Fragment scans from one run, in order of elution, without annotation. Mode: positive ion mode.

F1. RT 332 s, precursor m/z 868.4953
132.054[31]
240.144[31]
354.132[30]
537.391[1000]
537.466[53]
538.395[533]
539.394[104]
540.396[31]

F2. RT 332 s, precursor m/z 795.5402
166.208[109]
209.080[135]
266.017[128]
278.891[148]
302.894[109]
327.227[109]
332.029[112]
335.119[112]
344.132[122]
419.232[112]
464.178[155]
517.991[109]
537.389[118]
551.704[168]
577.401[164]
580.106[132]
675.039[135]
795.540[1000]

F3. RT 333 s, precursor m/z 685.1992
117.101[191]
283.132[206]
298.792[274]
300.870[206]
323.232[191]
327.191[319]
342.888[206]
353.140[211]
354.089[1000]
355.086[177]
357.104[265]
391.187[196]
424.080[240]
437.189[250]
520.349[177]
544.742[211]
682.413[206]
683.499[186]

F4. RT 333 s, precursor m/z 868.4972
146.965[34]
181.098[32]
343.113[48]
352.209[33]
385.179[31]
422.291[31]
444.859[31]
447.980[31]
450.270[35]
491.503[32]
517.787[35]
537.391[1000]
538.394[413]
539.393[150]
540.397[40]
626.667[31]

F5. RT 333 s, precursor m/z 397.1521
77.097[136]
105.070[173]
129.990[148]
179.961[139]
180.175[120]
204.081[225]
205.085[466]
205.119[133]
206.095[198]
237.076[361]
238.074[191]
238.094[151]
250.096[130]
283.256[114]
311.113[130]
330.128[145]
337.132[1000]
395.201[157]

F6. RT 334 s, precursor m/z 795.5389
223.054[191]
240.968[235]
265.200[191]
277.100[154]
283.149[224]
284.161[158]
284.299[206]
348.350[140]
429.256[151]
443.991[154]
470.957[143]
488.696[158]
495.429[224]
537.397[257]
538.397[151]
604.935[206]
625.048[143]
795.539[1000]

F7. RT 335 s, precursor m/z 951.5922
287.125[187]
299.305[187]
316.232[174]
335.123[148]
392.309[167]
401.784[141]
435.176[193]
437.189[1000]
438.190[535]
453.071[151]
460.827[148]
464.912[141]
519.968[141]
523.820[193]
537.388[823]
537.810[148]
539.391[220]
540.315[177]

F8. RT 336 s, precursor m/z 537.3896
101.948[135]
126.967[128]
144.965[115]
160.990[135]
161.109[108]
162.971[133]
190.086[113]
205.053[113]
225.884[113]
238.912[102]
251.099[102]
277.080[161]
313.132[102]
327.177[108]
370.199[108]
373.227[190]
383.849[111]
537.394[1000]

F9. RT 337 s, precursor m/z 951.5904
218.974[85]
234.170[94]
257.114[85]
359.139[94]
392.326[124]
408.797[98]
429.067[100]
437.191[795]
438.194[293]
439.203[89]
455.749[89]
520.568[98]
537.393[1000]
537.462[87]
537.532[128]
538.400[478]
539.409[120]
541.419[94]

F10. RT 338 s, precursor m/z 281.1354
105.071[571]
106.072[352]
130.892[476]
133.065[1000]
134.074[476]
141.037[343]
149.016[324]
158.969[343]
179.108[114]
183.096[400]
198.144[48]
204.977[314]
236.904[276]
238.156[314]
253.090[343]
253.873[428]
256.085[495]

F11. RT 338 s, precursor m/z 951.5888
107.969[142]
111.079[165]
207.951[146]
233.994[199]
318.349[149]
321.236[184]
393.305[136]
437.193[1000]
438.198[310]
438.309[250]
439.186[196]
439.332[177]
441.379[161]
537.398[797]
538.394[285]
548.098[155]
610.702[193]
670.060[155]

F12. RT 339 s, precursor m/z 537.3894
49.914[61]
115.057[53]
120.081[61]
149.076[60]
172.095[67]
188.965[63]
203.068[62]
236.016[73]
247.885[53]
280.106[55]
300.153[55]
302.900[68]
366.104[54]
403.177[54]
449.944[64]
455.845[76]
484.301[64]
537.394[1000]

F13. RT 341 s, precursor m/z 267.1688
75.035[111]
84.096[63]
98.985[1000]
101.115[42]
116.108[105]
117.938[69]
118.923[79]
147.106[109]
149.038[59]
149.128[77]
165.122[98]
166.085[113]
173.094[67]
179.022[123]
182.934[71]
196.118[61]
251.152[46]
253.048[61]

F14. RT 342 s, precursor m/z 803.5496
140.872[91]
158.971[81]
191.835[93]
207.111[87]
242.959[89]
261.991[76]
289.163[106]
291.194[81]
293.228[94]
293.811[78]
406.189[80]
455.944[98]
521.734[76]
537.393[1000]
538.392[256]
539.397[159]
540.409[94]
595.170[78]

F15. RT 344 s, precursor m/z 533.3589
115.014[590]
118.005[675]
118.063[518]
248.098[482]
266.134[566]
276.163[603]
277.229[470]
291.142[554]
298.094[603]
316.345[470]
353.237[470]
357.989[518]
369.215[614]
405.988[578]
466.290[494]
469.096[603]
469.485[506]
533.359[1000]

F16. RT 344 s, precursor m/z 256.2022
129.990[157]
130.885[184]
144.074[146]
154.063[169]
156.077[299]
168.862[142]
168.926[146]
170.090[146]
171.104[1000]
172.114[353]
184.110[249]
187.092[119]
198.136[142]
200.132[192]
211.015[126]
212.072[172]
212.144[111]
217.891[126]

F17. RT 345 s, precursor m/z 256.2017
94.010[184]
100.985[230]
102.878[160]
116.067[164]
120.868[191]
133.055[172]
136.084[207]
150.912[184]
156.082[715]
169.085[223]
170.094[301]
171.103[1000]
172.114[695]
184.113[309]
185.121[164]
196.112[184]
198.127[191]
201.817[184]

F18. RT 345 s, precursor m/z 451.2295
183.052[192]
193.053[192]
196.048[182]
203.068[528]
219.012[201]
219.180[252]
251.089[210]
279.161[173]
297.174[192]
314.133[201]
350.915[224]
351.135[215]
368.184[182]
370.107[210]
406.245[178]
407.261[178]
449.255[196]
451.229[1000]

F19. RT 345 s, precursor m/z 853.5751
193.083[483]
220.934[648]
226.956[473]
282.911[517]
337.099[571]
339.215[582]
365.157[582]
446.721[451]
486.034[473]
490.784[473]
517.969[462]
537.391[1000]
538.415[550]
567.245[483]
605.112[582]
757.497[473]
808.020[637]
808.994[627]

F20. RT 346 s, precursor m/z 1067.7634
88.952[157]
232.140[157]
313.177[266]
429.867[218]
436.008[201]
450.321[166]
515.955[188]
551.116[201]
553.385[1000]
554.382[175]
618.319[175]
639.653[170]
649.010[183]
692.700[197]
716.085[166]
720.737[179]
755.762[166]
933.450[214]

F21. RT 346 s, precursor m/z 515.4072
99.008[145]
105.027[142]
105.058[133]
115.049[342]
143.050[1000]
145.044[165]
161.062[154]
177.029[139]
201.179[154]
215.179[142]
250.255[142]
288.228[136]
295.259[139]
302.125[165]
336.335[148]
345.227[139]
446.676[183]
497.530[136]

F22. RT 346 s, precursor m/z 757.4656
246.165[648]
264.205[535]
265.932[563]
315.247[521]
322.212[549]
376.330[648]
385.264[732]
407.266[549]
496.013[549]
530.875[578]
537.526[1000]
538.517[521]
584.366[535]
595.029[578]
602.208[535]
644.309[535]
663.520[549]
719.193[578]

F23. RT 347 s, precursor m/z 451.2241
139.079[333]
139.916[514]
145.096[419]
182.979[305]
183.104[419]
201.095[428]
203.111[1000]
204.112[495]
213.157[352]
221.888[390]
269.208[362]
328.965[276]
342.304[333]
343.277[286]
348.144[428]
378.275[276]
430.296[467]
449.369[286]

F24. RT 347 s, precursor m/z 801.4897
183.022[249]
241.095[279]
287.215[267]
322.105[273]
355.244[236]
388.325[279]
405.087[218]
408.276[352]
431.337[218]
537.158[230]
537.521[1000]
538.515[624]
538.580[260]
539.516[255]
551.551[255]
556.423[273]
573.327[267]
695.229[285]

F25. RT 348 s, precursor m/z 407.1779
97.106[925]
101.034[925]
104.009[868]
107.130[755]
119.143[717]
134.131[1000]
135.175[981]
167.040[736]
183.010[849]
196.995[793]
229.249[906]
231.195[981]
299.339[868]
301.233[925]
323.262[736]
359.382[717]
365.366[717]
387.352[755]

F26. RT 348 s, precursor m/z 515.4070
77.926[243]
89.047[197]
106.055[197]
115.074[502]
133.090[205]
139.099[205]
143.081[1000]
145.167[222]
161.104[243]
161.152[197]
213.212[180]
225.144[180]
235.272[188]
250.296[226]
333.039[205]
369.296[193]
404.175[180]
489.554[205]

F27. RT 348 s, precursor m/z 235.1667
99.019[147]
105.118[134]
107.095[116]
116.116[108]
123.071[113]
123.098[108]
131.105[124]
133.123[392]
139.075[129]
150.192[111]
156.035[150]
159.154[124]
163.148[108]
169.180[166]
179.155[132]
179.191[1000]
180.189[124]
219.233[229]

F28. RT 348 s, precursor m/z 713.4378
142.045[845]
151.040[724]
200.187[742]
207.128[793]
235.079[1000]
273.263[776]
329.351[862]
348.031[810]
399.211[948]
407.009[758]
407.369[948]
408.372[862]
416.048[707]
465.404[793]
513.679[897]
522.333[724]
568.520[862]
591.935[776]

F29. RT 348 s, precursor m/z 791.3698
147.153[150]
235.739[204]
251.201[156]
253.934[169]
270.319[144]
305.060[141]
328.755[147]
345.706[192]
368.039[150]
407.275[147]
407.367[1000]
408.366[275]
455.736[169]
503.086[153]
523.686[160]
535.151[147]
537.640[230]
573.172[166]

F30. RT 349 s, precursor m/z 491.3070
208.222[183]
219.086[175]
229.113[231]
236.016[183]
257.207[1000]
258.212[493]
261.198[170]
272.711[175]
273.211[249]
275.229[354]
281.208[175]
281.702[179]
325.117[188]
380.687[271]
439.278[223]
466.308[183]
489.408[227]
489.461[223]

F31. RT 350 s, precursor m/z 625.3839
140.109[627]
183.971[612]
199.128[732]
200.170[642]
211.137[777]
215.141[657]
267.190[672]
301.967[716]
310.126[672]
347.252[761]
361.962[687]
391.266[657]
403.277[1000]
422.216[642]
526.769[642]
538.461[777]
557.613[627]
620.344[687]

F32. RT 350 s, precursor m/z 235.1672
95.047[226]
106.066[231]
107.048[250]
107.090[236]
109.030[226]
117.075[245]
122.072[245]
127.001[250]
138.026[221]
150.007[298]
160.856[221]
168.012[231]
168.924[260]
171.078[240]
173.091[284]
179.108[1000]
198.938[221]
235.167[841]

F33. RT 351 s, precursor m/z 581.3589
108.964[81]
127.036[77]
139.073[82]
142.061[97]
156.098[79]
171.065[74]
243.125[77]
293.174[74]
295.147[79]
298.989[91]
315.186[72]
349.172[74]
435.091[72]
452.305[87]
453.503[96]
510.284[113]
535.289[74]
581.367[1000]

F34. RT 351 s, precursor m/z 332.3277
91.055[280]
116.046[226]
124.121[247]
154.014[263]
195.965[242]
197.061[237]
219.041[570]
240.271[1000]
240.916[210]
241.269[242]
262.153[258]
267.077[231]
276.061[344]
291.173[285]
295.681[269]
330.313[247]
332.324[607]
332.328[715]

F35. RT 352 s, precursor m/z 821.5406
128.950[41]
145.956[49]
250.263[68]
284.893[47]
293.279[51]
361.174[59]
369.215[52]
413.073[44]
430.370[49]
434.696[47]
475.876[53]
502.092[53]
505.492[54]
537.391[1000]
538.400[326]
539.393[268]
540.386[54]
595.320[42]

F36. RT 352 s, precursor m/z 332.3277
54.905[142]
91.052[187]
109.061[161]
121.062[148]
121.100[139]
127.018[261]
133.076[135]
149.096[323]
171.995[142]
187.018[261]
203.912[155]
219.041[1000]
221.034[142]
240.264[751]
243.083[242]
246.990[171]
281.070[165]
332.330[229]

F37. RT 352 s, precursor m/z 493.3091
90.123[96]
97.027[100]
127.045[108]
164.965[116]
215.094[102]
230.118[110]
235.002[102]
248.061[119]
257.123[100]
283.122[108]
304.118[116]
315.040[112]
361.182[104]
381.177[179]
390.746[116]
391.281[116]
419.163[114]
493.315[1000]

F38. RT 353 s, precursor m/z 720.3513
98.068[252]
111.059[252]
135.060[219]
149.079[209]
203.072[238]
230.131[219]
231.089[219]
238.140[248]
274.140[413]
315.167[296]
342.166[1000]
343.171[374]
359.169[223]
402.327[209]
420.195[209]
537.388[320]
616.311[223]
720.353[592]

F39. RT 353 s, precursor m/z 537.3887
101.950[56]
108.105[63]
150.971[60]
167.994[75]
174.992[68]
181.023[56]
199.100[69]
293.811[56]
331.160[59]
335.141[56]
358.709[56]
361.443[56]
385.164[94]
386.181[60]
403.184[66]
406.963[63]
508.068[69]
537.389[1000]

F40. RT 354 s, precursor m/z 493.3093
123.119[278]
130.997[193]
168.883[236]
204.979[222]
217.005[189]
227.211[175]
354.960[250]
357.148[189]
370.130[193]
373.076[203]
405.164[231]
410.746[212]
419.216[217]
428.156[179]
436.748[283]
440.826[184]
461.288[245]
493.314[1000]

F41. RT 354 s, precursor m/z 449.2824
141.091[267]
158.961[252]
183.063[257]
184.118[228]
247.024[287]
251.136[238]
291.017[262]
294.904[302]
309.045[243]
326.867[238]
341.229[248]
369.142[282]
405.167[223]
409.783[223]
419.168[238]
421.183[238]
437.905[243]
449.286[1000]

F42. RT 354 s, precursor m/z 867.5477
107.085[267]
177.081[302]
217.903[262]
225.851[221]
245.160[267]
292.846[314]
341.239[244]
353.164[250]
354.154[337]
358.045[221]
403.186[233]
498.109[262]
513.886[291]
537.391[1000]
538.389[326]
539.408[244]
540.402[291]
734.313[256]

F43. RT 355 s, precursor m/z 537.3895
149.079[65]
161.895[62]
216.981[59]
219.168[57]
221.849[77]
262.191[59]
295.198[83]
315.683[81]
369.211[77]
379.831[62]
386.200[66]
386.927[57]
403.174[57]
432.984[73]
481.935[72]
493.186[63]
520.063[70]
537.391[1000]

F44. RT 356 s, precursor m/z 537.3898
95.010[68]
109.099[66]
133.083[65]
139.103[69]
159.999[75]
161.131[63]
178.977[75]
196.985[89]
216.988[103]
218.159[63]
311.212[68]
324.217[72]
341.246[65]
369.211[107]
475.204[65]
514.865[63]
535.790[63]
537.391[1000]

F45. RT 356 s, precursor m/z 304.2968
55.929[81]
70.890[55]
105.931[70]
121.029[93]
141.918[57]
161.098[77]
168.077[70]
178.153[70]
181.116[53]
186.106[79]
197.094[64]
204.170[60]
212.232[134]
212.255[79]
246.093[76]
258.997[69]
291.013[69]
304.298[1000]

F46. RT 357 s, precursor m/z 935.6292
146.980[79]
294.139[36]
311.166[39]
321.144[228]
322.151[84]
328.121[41]
342.270[42]
362.898[36]
419.180[250]
420.185[99]
421.109[38]
421.229[1000]
422.237[163]
423.233[59]
424.236[39]
537.396[44]
645.313[44]
723.389[43]

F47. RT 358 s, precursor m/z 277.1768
107.083[313]
115.051[300]
117.068[367]
117.934[387]
123.043[333]
129.070[320]
131.085[633]
144.103[293]
161.095[580]
163.072[307]
168.092[807]
179.109[613]
201.029[347]
219.140[393]
221.118[667]
235.170[1000]
236.174[680]
265.070[447]

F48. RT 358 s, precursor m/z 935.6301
147.985[150]
245.141[146]
256.065[156]
317.177[163]
408.390[159]
418.960[143]
419.179[1000]
420.188[249]
421.173[256]
421.229[462]
422.211[140]
537.397[159]
538.391[209]
553.220[150]
585.163[233]
595.043[156]
601.201[143]
644.317[153]

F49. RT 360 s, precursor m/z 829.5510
205.081[110]
311.257[108]
313.174[144]
383.127[108]
406.855[152]
490.052[152]
492.986[123]
513.268[108]
537.393[1000]
538.156[144]
538.393[370]
539.397[252]
540.378[100]
551.283[123]
560.240[102]
571.028[100]
643.767[108]
726.336[142]

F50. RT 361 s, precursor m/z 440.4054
74.955[167]
102.092[138]
103.094[141]
119.082[148]
168.146[138]
170.095[167]
239.231[164]
240.983[174]
244.189[145]
283.262[685]
284.267[405]
288.029[167]
292.294[158]
300.280[177]
340.317[1000]
341.321[366]
417.925[145]
440.407[334]

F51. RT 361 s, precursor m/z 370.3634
91.055[259]
91.885[217]
100.111[270]
107.091[254]
109.030[222]
121.098[206]
142.158[1000]
143.162[217]
181.017[228]
202.172[265]
202.191[296]
204.187[222]
211.134[190]
218.897[249]
282.142[270]
284.185[212]
305.149[217]
324.328[222]

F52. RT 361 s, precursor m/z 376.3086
102.090[1000]
103.090[272]
123.115[767]
140.140[250]
148.111[206]
154.995[206]
158.101[328]
161.068[339]
164.882[217]
200.098[217]
251.142[256]
259.102[261]
263.074[233]
311.290[217]
317.152[206]
335.185[200]
368.337[272]
369.353[244]

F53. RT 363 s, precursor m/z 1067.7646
143.022[173]
250.169[177]
313.183[407]
314.191[257]
372.665[221]
383.665[186]
387.135[186]
410.916[270]
420.795[186]
434.053[195]
537.395[239]
551.405[261]
552.036[274]
552.125[208]
553.374[1000]
554.373[345]
555.160[177]
651.080[234]

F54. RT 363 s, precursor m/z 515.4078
56.039[92]
70.877[102]
84.865[110]
89.010[81]
98.053[83]
105.002[189]
110.974[84]
115.020[377]
117.014[98]
143.017[1000]
144.020[171]
145.011[248]
220.890[84]
273.790[90]
283.264[94]
328.850[86]
364.804[83]
412.289[98]

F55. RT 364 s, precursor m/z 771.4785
119.084[102]
145.097[84]
301.171[119]
322.113[102]
343.350[135]
371.165[96]
383.829[82]
399.227[82]
419.226[98]
429.867[98]
537.386[96]
538.412[96]
634.760[108]
646.366[100]
685.386[166]
700.385[92]
761.936[108]
771.484[1000]

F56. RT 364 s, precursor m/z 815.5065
289.156[123]
301.140[195]
305.167[135]
308.235[112]
358.928[120]
372.178[132]
404.190[129]
437.902[115]
537.389[616]
538.394[335]
538.434[115]
539.403[175]
540.287[126]
540.440[192]
656.837[123]
766.001[152]
813.312[115]
815.515[1000]

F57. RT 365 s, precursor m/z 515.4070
89.005[178]
105.001[221]
115.021[726]
116.037[154]
117.019[128]
133.032[705]
141.068[133]
143.016[1000]
144.019[183]
145.013[199]
145.115[170]
160.983[136]
161.028[306]
175.031[130]
181.015[136]
272.179[176]
419.245[130]
483.090[138]

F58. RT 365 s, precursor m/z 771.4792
76.929[74]
172.064[62]
185.078[86]
229.105[62]
232.095[68]
311.310[62]
316.115[84]
321.171[59]
332.186[75]
435.214[62]
523.246[77]
537.400[81]
630.884[65]
644.834[65]
685.357[62]
686.011[84]
718.767[66]
771.484[1000]

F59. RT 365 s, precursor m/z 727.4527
155.065[55]
171.062[57]
197.069[54]
200.101[102]
201.105[57]
219.012[61]
243.124[102]
259.119[56]
271.191[54]
393.292[61]
537.406[58]
538.392[100]
554.645[58]
595.112[57]
641.347[119]
683.407[54]
710.753[55]
727.458[1000]

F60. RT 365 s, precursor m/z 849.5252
202.108[32]
248.940[39]
333.239[30]
335.121[121]
335.262[42]
339.316[40]
354.290[30]
373.150[34]
374.031[32]
388.986[36]
392.815[30]
496.276[33]
500.876[35]
517.054[36]
517.760[35]
537.391[1000]
538.398[213]
539.389[153]

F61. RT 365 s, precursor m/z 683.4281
82.066[89]
111.041[100]
126.067[89]
171.062[96]
181.071[89]
195.937[105]
201.077[94]
259.966[91]
315.182[100]
347.170[105]
379.878[94]
391.191[160]
391.892[114]
434.842[91]
435.199[91]
579.311[105]
679.479[140]
683.436[1000]

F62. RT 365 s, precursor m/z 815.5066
218.930[57]
223.105[47]
290.993[50]
304.142[48]
306.141[47]
338.784[48]
360.903[46]
371.426[57]
398.846[49]
411.090[46]
460.895[47]
537.392[1000]
538.396[357]
539.391[147]
540.385[82]
547.566[57]
641.291[51]
815.495[94]

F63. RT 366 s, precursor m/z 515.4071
89.006[145]
105.001[195]
105.066[104]
106.009[107]
115.021[327]
116.026[86]
117.025[91]
133.032[143]
136.024[82]
143.015[1000]
144.021[131]
156.897[93]
161.027[227]
291.017[95]
292.887[81]
297.075[109]
302.153[102]
400.158[89]

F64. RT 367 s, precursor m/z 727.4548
102.890[46]
140.084[40]
156.074[38]
164.019[37]
199.095[68]
200.104[37]
252.964[38]
271.157[62]
287.140[37]
303.136[37]
375.200[44]
385.172[47]
436.220[37]
479.256[41]
480.231[49]
643.356[40]
725.420[38]
727.454[1000]

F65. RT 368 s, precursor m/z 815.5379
301.139[41]
537.393[1000]
538.396[325]
539.391[107]
540.394[46]

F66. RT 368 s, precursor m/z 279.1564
121.028[141]
149.023[1000]
150.027[132]

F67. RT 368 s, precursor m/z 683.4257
83.081[37]
110.028[42]
155.066[37]
156.066[42]
228.134[40]
262.104[39]
273.130[51]
301.138[39]
331.181[50]
331.218[40]
400.832[38]
403.214[39]
419.160[45]
486.973[42]
597.334[53]
598.326[48]
680.452[44]
683.432[1000]

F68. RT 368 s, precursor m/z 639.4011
171.059[44]
185.094[26]
214.109[26]
216.095[37]
235.042[27]
245.101[29]
261.042[36]
287.137[29]
301.153[42]
303.144[48]
341.391[27]
361.193[49]
375.206[40]
391.205[27]
553.295[108]
554.286[45]
554.318[49]
639.405[1000]

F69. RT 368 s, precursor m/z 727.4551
139.992[197]
216.982[178]
234.981[211]
271.158[216]
324.009[235]
369.170[183]
403.190[221]
463.266[235]
473.189[221]
537.402[249]
599.339[178]
600.387[183]
639.433[211]
641.376[239]
668.936[249]
674.332[178]
699.311[268]
727.458[1000]

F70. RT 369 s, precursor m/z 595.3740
127.036[63]
128.073[67]
142.058[55]
155.064[66]
199.098[62]
208.925[54]
259.113[59]
311.855[55]
314.013[57]
332.063[66]
375.198[78]
385.163[90]
509.282[141]
510.277[182]
511.279[81]
537.363[56]
538.420[56]
595.379[1000]

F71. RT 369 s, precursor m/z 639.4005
155.065[31]
156.078[49]
183.113[30]
204.985[36]
229.104[31]
243.120[32]
243.164[31]
261.183[32]
272.158[31]
287.147[31]
297.068[50]
320.191[32]
339.140[34]
419.218[31]
537.381[38]
553.297[45]
554.291[55]
639.405[1000]

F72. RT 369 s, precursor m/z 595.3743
159.149[43]
171.061[58]
199.093[106]
215.100[37]
238.997[40]
243.124[54]
303.147[83]
331.179[69]
338.821[40]
432.052[37]
469.240[45]
509.262[141]
516.927[44]
540.467[39]
551.312[39]
562.056[39]
593.355[50]
595.380[1000]

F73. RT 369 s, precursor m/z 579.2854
118.072[155]
120.896[192]
179.054[143]
186.948[138]
218.974[143]
225.839[129]
240.956[132]
242.943[129]
255.133[126]
267.998[132]
297.079[163]
301.138[1000]
302.136[327]
309.158[132]
337.920[158]
381.178[126]
409.140[218]
410.892[135]

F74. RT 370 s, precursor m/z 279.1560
55.891[44]
62.045[42]
114.974[48]
121.029[178]
133.982[51]
135.016[41]
141.065[42]
147.037[54]
148.858[48]
149.022[1000]
150.024[209]
151.032[48]
164.913[38]
167.031[107]
186.141[59]
219.118[47]
240.141[45]
249.140[40]

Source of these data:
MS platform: maXis
Study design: A library of known pharmacologically active compounds was pooled by plate row and analysed by LC-MS/MS to build reference spectra for a spectral library. Each run holds a pool of compounds from one library stock plate, with no biological comparison.
Dose: 10 µM
Extract: methanol
Run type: standard
Study: NIH Pharmacologically Active Library
